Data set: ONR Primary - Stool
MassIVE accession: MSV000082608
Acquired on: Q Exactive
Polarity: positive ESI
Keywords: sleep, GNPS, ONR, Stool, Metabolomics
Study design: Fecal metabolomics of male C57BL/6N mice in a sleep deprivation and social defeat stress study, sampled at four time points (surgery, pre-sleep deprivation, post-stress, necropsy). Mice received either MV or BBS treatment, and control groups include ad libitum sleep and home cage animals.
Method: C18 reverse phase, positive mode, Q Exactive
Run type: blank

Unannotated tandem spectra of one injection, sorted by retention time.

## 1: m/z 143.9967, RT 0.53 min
78.997 (18), 84.960 (999), 97.007 (143), 98.096 (21), 102.013 (39), 102.970 (171), 120.023 (378), 120.981 (57), 121.966 (38), 122.019 (588)

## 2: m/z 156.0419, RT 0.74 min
72.937 (385), 73.938 (31), 74.097 (144), 90.948 (116), 113.964 (429), 114.965 (93), 115.964 (187), 130.063 (112), 131.974 (220), 156.042 (999)

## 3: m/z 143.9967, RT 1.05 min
71.952 (12), 84.960 (999), 97.008 (105), 98.060 (12), 102.013 (16), 102.970 (191), 120.023 (305), 120.981 (64), 121.966 (17), 122.019 (546)

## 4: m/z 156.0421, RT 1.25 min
72.937 (424), 74.097 (233), 74.938 (87), 90.948 (130), 113.964 (549), 115.964 (179), 130.063 (150), 131.974 (249), 133.974 (47), 156.042 (999)

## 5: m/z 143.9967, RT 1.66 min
71.952 (21), 78.997 (38), 84.960 (999), 97.008 (144), 98.096 (21), 102.970 (193), 120.024 (342), 120.980 (69), 121.966 (19), 122.019 (581)

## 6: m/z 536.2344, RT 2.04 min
134.142 (34), 179.798 (39), 309.199 (41), 411.250 (40), 456.559 (40), 500.215 (154), 505.773 (40), 513.675 (37), 518.229 (128), 536.235 (999)

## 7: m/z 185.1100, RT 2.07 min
61.011 (56), 79.021 (179), 84.960 (999), 93.037 (99), 95.016 (48), 102.970 (164), 116.997 (52), 162.006 (94), 163.115 (204)

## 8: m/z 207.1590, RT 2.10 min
83.061 (22), 84.960 (999), 102.970 (154), 115.964 (30), 125.986 (166), 143.997 (249), 148.088 (35), 149.060 (87), 165.114 (128), 166.098 (31)

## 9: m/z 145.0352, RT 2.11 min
62.929 (33), 78.997 (27), 84.960 (140), 97.008 (80), 102.970 (22), 103.955 (20), 104.009 (30), 121.966 (202), 122.019 (999), 145.035 (29)

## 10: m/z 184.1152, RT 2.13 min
61.011 (210), 77.005 (229), 79.021 (379), 81.070 (549), 84.960 (436), 93.037 (371), 95.016 (999), 101.950 (86), 118.967 (178), 161.099 (833)

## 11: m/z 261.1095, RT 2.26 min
50.039 (30), 84.960 (103), 92.895 (44), 261.109 (999)

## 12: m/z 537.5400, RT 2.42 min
57.070 (45), 64.944 (58), 85.999 (54), 104.902 (60), 281.295 (268), 282.279 (999), 283.281 (107), 299.306 (139), 364.651 (63)

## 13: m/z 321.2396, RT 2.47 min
98.984 (32), 200.852 (22), 246.857 (27), 256.843 (108), 274.853 (151), 281.049 (110), 283.030 (170), 299.061 (999), 303.227 (21), 321.240 (295)

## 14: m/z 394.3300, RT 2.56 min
52.988 (51), 214.940 (97), 233.999 (70), 240.955 (335), 297.017 (306), 304.260 (65), 394.330 (999)

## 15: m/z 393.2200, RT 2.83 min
89.060 (48), 299.918 (46), 307.135 (97), 309.151 (232), 311.166 (350), 327.162 (92), 329.177 (999), 330.185 (63), 347.188 (242)

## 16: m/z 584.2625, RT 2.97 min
211.087 (39), 227.117 (74), 286.130 (357), 297.126 (55), 299.138 (999), 300.142 (163), 425.043 (42)

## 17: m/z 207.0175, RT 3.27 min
113.964 (27), 115.964 (999), 116.972 (39), 124.088 (16), 133.975 (314), 156.990 (60), 165.114 (22), 165.991 (63), 166.098 (15), 184.002 (103)

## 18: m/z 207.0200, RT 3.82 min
115.964 (999), 116.972 (26), 133.974 (321), 156.990 (62), 165.114 (17), 165.991 (69), 184.001 (111)

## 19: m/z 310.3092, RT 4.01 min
81.082 (55), 109.925 (63), 138.898 (66), 160.964 (66), 246.976 (125), 286.875 (76), 310.308 (999)

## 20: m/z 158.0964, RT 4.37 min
76.933 (32), 78.921 (27), 102.091 (111), 115.964 (46), 117.959 (119), 158.096 (999)

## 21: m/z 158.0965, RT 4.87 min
76.933 (17), 87.107 (19), 90.977 (263), 102.091 (23), 111.143 (15), 117.959 (62), 125.076 (16), 133.975 (21), 135.970 (17), 158.096 (999)

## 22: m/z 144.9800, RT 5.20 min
62.929 (197), 103.955 (100), 120.965 (10), 121.966 (999), 144.982 (52)

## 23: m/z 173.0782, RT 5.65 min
121.835 (38), 173.078 (999)

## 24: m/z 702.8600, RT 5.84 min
90.976 (462), 158.964 (559), 226.951 (999), 227.955 (12), 294.938 (55), 362.926 (115), 430.914 (17)

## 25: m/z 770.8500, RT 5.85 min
90.977 (527), 158.964 (505), 193.860 (15), 226.951 (999), 294.936 (33), 362.926 (155), 366.368 (17), 399.273 (14), 407.781 (15), 563.720 (17)

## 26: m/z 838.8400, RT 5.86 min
90.977 (335), 158.964 (461), 226.951 (999), 249.153 (31), 316.073 (34), 362.925 (175), 411.943 (36), 430.914 (103), 637.656 (33), 798.563 (32)

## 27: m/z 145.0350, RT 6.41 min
62.929 (70), 78.997 (21), 84.960 (126), 97.008 (84), 103.956 (35), 104.009 (21), 120.965 (18), 121.966 (347), 122.019 (999), 145.035 (27)

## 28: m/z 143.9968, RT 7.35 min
78.997 (18), 84.960 (999), 97.008 (125), 102.013 (15), 102.948 (17), 102.970 (205), 120.023 (338), 120.981 (40), 121.966 (34), 122.019 (535)

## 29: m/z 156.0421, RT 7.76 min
72.937 (826), 73.938 (98), 74.096 (171), 90.948 (332), 113.964 (999), 114.966 (169), 115.964 (263), 130.063 (145), 131.974 (446), 156.042 (980)

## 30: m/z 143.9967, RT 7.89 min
56.965 (15), 60.987 (29), 78.997 (31), 84.960 (999), 97.008 (132), 102.970 (163), 120.023 (349), 120.981 (47), 121.966 (34), 122.019 (535)
